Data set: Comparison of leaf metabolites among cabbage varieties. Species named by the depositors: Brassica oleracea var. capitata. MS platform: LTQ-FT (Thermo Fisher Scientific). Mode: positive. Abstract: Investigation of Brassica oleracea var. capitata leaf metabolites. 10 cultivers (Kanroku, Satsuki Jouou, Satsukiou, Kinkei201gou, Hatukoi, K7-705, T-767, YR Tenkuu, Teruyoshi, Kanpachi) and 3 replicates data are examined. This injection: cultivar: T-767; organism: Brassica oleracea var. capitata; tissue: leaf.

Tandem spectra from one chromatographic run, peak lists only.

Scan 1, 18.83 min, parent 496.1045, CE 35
176.9593 : 4, 253.1747 : 9, 283.2607 : 12, 320.8472 : 8, 336.8893 : 12, 338.1952 : 4, 375.0913 : 25, 398.8506 : 49, 434.6824 : 35, 439.6555 : 9, 460.0014 : 35, 461.1930 : 11, 462.1787 : 10, 468.9510 : 9, 470.2486 : 15, 477.5689 : 23, 478.4053 : 67, 479.0683 : 100, 483.3594 : 15

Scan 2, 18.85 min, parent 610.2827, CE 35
195.0922 : 16, 236.2414 : 8, 365.2509 : 12, 366.2833 : 4, 368.2694 : 11, 397.2625 : 100, 398.2764 : 25, 434.2308 : 3, 436.1196 : 16, 437.2051 : 3, 448.1830 : 98, 449.2086 : 25, 577.2841 : 23, 578.3740 : 9, 592.2703 : 3

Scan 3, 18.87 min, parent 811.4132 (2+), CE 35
666.1241 : 11, 666.8322 : 3, 680.1513 : 46, 680.9427 : 13, 722.7856 : 13, 727.8541 : 6, 736.7006 : 100, 737.4552 : 26, 787.9406 : 8, 788.6254 : 15, 793.1916 : 5, 793.9401 : 7, 802.1262 : 4, 995.4814 : 3, 1065.4556 : 4, 1066.5145 : 4, 1164.4641 : 10, 1165.5599 : 14, 1166.6785 : 4, 1221.6594 : 6, 1222.6089 : 4

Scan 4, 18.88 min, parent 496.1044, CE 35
283.0937 : 6, 297.3159 : 7, 304.1477 : 25, 318.2294 : 6, 334.2911 : 24, 342.8716 : 9, 351.0901 : 4, 355.1755 : 6, 364.4040 : 12, 373.0414 : 4, 375.0756 : 40, 398.9604 : 91, 406.1247 : 33, 417.1667 : 7, 418.1122 : 16, 437.2525 : 6, 444.3268 : 11, 451.5059 : 5, 455.1104 : 4, 460.2354 : 20, 476.8769 : 7, 478.1141 : 85, 479.1212 : 100, 487.4897 : 44

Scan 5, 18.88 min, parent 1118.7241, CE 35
551.7286 : 52, 609.6304 : 17, 668.5414 : 19, 807.1477 : 21, 993.9287 : 100, 1016.5483 : 56, 1042.8241 : 44, 1086.5443 : 9, 1100.4076 : 22

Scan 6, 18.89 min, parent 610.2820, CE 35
195.1092 : 16, 236.1075 : 7, 365.1978 : 12, 366.3195 : 6, 368.1896 : 11, 369.3182 : 4, 397.2663 : 100, 398.2544 : 30, 434.1935 : 3, 436.1423 : 16, 437.1530 : 4, 448.1754 : 99, 449.2116 : 33, 577.2872 : 22, 578.2453 : 12, 591.3753 : 3, 592.2933 : 4

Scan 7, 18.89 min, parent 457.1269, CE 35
277.1196 : 6, 295.0233 : 100, 319.1528 : 4, 337.1176 : 10, 361.0296 : 18, 373.0728 : 6, 403.1577 : 18, 421.0681 : 7, 439.0017 : 47

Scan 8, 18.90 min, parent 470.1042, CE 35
162.0574 : 23, 323.9700 : 100

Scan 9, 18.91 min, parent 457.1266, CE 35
277.0445 : 6, 295.1141 : 100, 319.2328 : 4, 337.0221 : 10, 361.0486 : 20, 373.1503 : 8, 403.1328 : 21, 421.1098 : 9, 438.9758 : 47

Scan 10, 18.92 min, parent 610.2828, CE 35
195.2096 : 14, 236.1918 : 7, 365.2805 : 11, 366.3804 : 6, 368.1904 : 12, 369.2944 : 3, 397.2615 : 89, 398.2740 : 29, 436.0373 : 15, 437.2280 : 5, 448.2021 : 100, 449.3329 : 30, 577.2963 : 22, 578.3876 : 10

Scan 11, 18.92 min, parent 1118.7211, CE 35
351.0223 : 100, 732.9542 : 46, 746.4257 : 15, 756.1074 : 28, 1105.6382 : 34

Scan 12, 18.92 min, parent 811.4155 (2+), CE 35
308.2503 : 3, 666.2442 : 16, 680.1103 : 45, 680.9161 : 10, 722.6547 : 12, 723.3768 : 4, 727.8829 : 4, 736.6803 : 100, 737.4984 : 24, 788.2786 : 20, 789.0157 : 5, 793.6503 : 7, 801.7521 : 6, 994.4619 : 3, 1065.4380 : 6, 1066.5137 : 7, 1164.5693 : 12, 1165.5237 : 12, 1166.5756 : 5, 1221.6282 : 5, 1222.4827 : 6, 1223.6074 : 3
